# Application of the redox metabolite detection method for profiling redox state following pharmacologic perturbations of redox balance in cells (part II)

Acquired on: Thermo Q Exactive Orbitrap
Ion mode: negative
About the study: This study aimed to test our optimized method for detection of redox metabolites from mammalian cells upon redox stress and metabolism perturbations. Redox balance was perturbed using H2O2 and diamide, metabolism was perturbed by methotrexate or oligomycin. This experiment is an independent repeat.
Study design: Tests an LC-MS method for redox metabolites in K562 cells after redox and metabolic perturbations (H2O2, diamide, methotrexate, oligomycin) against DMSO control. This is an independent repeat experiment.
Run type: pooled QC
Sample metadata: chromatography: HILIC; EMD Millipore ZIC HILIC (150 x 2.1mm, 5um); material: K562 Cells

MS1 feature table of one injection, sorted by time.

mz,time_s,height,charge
148.044,409,8.3e4,-
145.051,409,6.7e4,-
425.106,409,6.3e4,-
533.985,409,6.2e4,-
161.009,411,1.1e6,1
99.009,411,9.2e5,1
180.034,411,5.9e5,1
81.046,411,3.0e5,-
353.037,411,2.9e5,1
192.034,411,2.3e5,-
157.026,411,2.0e5,-
372.061,411,1.4e5,-
349.053,411,1.3e5,1
164.072,411,1.1e5,-
113.036,411,6.6e4,-
220.147,411,6.0e4,-
274.481,411,5.9e4,-
158.046,411,5.7e4,-
280.069,413,3.0e5,1
384.062,413,2.0e5,1
170.997,413,1.8e5,-
233.078,413,1.2e5,-
354.051,413,1.1e5,-
134.047,413,1.0e5,-
188.940,413,9.7e4,-
171.067,413,8.2e4,-
215.068,413,7.7e4,-
296.074,413,5.9e4,-
275.980,413,5.7e4,-
122.086,415,5.2e5,-
159.066,415,2.1e5,-
152.981,415,1.3e5,-
396.971,415,1.2e5,-
143.046,415,9.9e4,-
366.051,415,8.3e4,-
171.041,415,7.5e4,-
384.098,415,7.2e4,-
242.080,415,7.0e4,-
166.055,417,1.1e6,-
112.988,417,4.5e5,-
